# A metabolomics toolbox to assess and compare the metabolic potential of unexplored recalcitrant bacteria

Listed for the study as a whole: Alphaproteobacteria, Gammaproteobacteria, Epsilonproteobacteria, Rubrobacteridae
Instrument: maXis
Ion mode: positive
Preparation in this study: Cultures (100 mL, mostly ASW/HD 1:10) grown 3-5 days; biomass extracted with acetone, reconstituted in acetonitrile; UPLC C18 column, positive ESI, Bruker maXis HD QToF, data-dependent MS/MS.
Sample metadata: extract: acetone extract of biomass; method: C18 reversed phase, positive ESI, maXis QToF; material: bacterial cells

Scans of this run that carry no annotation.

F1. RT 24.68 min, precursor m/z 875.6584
Dominant, above 70% of base peak: 875.658

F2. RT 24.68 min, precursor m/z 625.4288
Dominant, above 70% of base peak: 625.429 | Trace, below 10%: 622.933

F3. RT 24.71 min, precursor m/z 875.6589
Dominant, above 70% of base peak: 875.658

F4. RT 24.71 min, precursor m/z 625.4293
Dominant, above 70% of base peak: 625.428

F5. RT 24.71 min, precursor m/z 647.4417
Dominant, above 70% of base peak: 647.442 | Trace, below 10%: 644.947

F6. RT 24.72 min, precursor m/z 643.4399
Dominant, above 70% of base peak: 643.440 | Trace, below 10%: 307.264	309.279

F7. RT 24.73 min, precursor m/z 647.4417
Dominant, above 70% of base peak: 647.442 | Trace, below 10%: 307.263	309.280	644.946

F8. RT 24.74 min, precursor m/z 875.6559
Dominant, above 70% of base peak: 875.658

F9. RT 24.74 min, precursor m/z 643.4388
Dominant, above 70% of base peak: 643.439 | Trace, below 10%: 255.233	307.263	309.279	641.463

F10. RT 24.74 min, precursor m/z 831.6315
Dominant, above 70% of base peak: 831.632 | Trace, below 10%: 763.596	764.597	773.676	774.680

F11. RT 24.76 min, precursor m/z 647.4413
Dominant, above 70% of base peak: 647.442 | Trace, below 10%: 307.264	309.279	644.944

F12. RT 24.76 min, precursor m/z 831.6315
Dominant, above 70% of base peak: 831.632 | Trace, below 10%: 763.595	773.677

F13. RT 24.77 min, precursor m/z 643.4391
Dominant, above 70% of base peak: 643.439 | Minor, 10-30%: 309.279 | Trace, below 10%: 81.070	95.086	307.264

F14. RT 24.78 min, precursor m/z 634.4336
Dominant, above 70% of base peak: 634.434 | Trace, below 10%: 632.438

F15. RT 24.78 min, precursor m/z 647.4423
Dominant, above 70% of base peak: 647.442 | Trace, below 10%: 307.264	309.280

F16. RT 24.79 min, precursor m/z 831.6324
Dominant, above 70% of base peak: 831.633 | Trace, below 10%: 773.679

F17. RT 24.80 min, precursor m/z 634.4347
Dominant, above 70% of base peak: 634.434 | Trace, below 10%: 632.439

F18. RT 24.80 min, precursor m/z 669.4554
Dominant, above 70% of base peak: 669.454 | Trace, below 10%: 309.279	634.433	634.934

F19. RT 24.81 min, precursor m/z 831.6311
Dominant, above 70% of base peak: 831.631 | Trace, below 10%: 763.592	773.674	774.679

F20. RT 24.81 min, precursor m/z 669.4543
Dominant, above 70% of base peak: 669.455 | Trace, below 10%: 666.957

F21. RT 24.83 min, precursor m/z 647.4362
Dominant, above 70% of base peak: 647.441 | Trace, below 10%: 307.264	309.278	310.283

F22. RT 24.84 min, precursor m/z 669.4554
Dominant, above 70% of base peak: 669.455 | Trace, below 10%: 307.264	309.279	666.956

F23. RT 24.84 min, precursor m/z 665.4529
Dominant, above 70% of base peak: 665.453 | Minor, 10-30%: 309.278	663.472 | Trace, below 10%: 255.233	307.263	310.282

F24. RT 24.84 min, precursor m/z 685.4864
Dominant, above 70% of base peak: 685.486 | Trace, below 10%: 683.434

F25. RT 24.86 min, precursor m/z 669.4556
Dominant, above 70% of base peak: 669.456 | Trace, below 10%: 307.264	309.280	310.284	666.957

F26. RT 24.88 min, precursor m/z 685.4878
Dominant, above 70% of base peak: 685.488

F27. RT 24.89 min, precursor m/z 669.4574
Dominant, above 70% of base peak: 669.457 | Trace, below 10%: 307.265	309.279	310.285	666.960

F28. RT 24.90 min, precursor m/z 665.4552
Dominant, above 70% of base peak: 665.453 | Minor, 10-30%: 307.264	309.279 | Trace, below 10%: 81.069	255.233	308.268	310.282	663.470

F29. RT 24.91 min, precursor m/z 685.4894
Dominant, above 70% of base peak: 685.487 | Trace, below 10%: 309.280	339.328

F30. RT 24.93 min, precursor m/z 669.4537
Dominant, above 70% of base peak: 669.455 | Trace, below 10%: 95.086	307.263	309.279
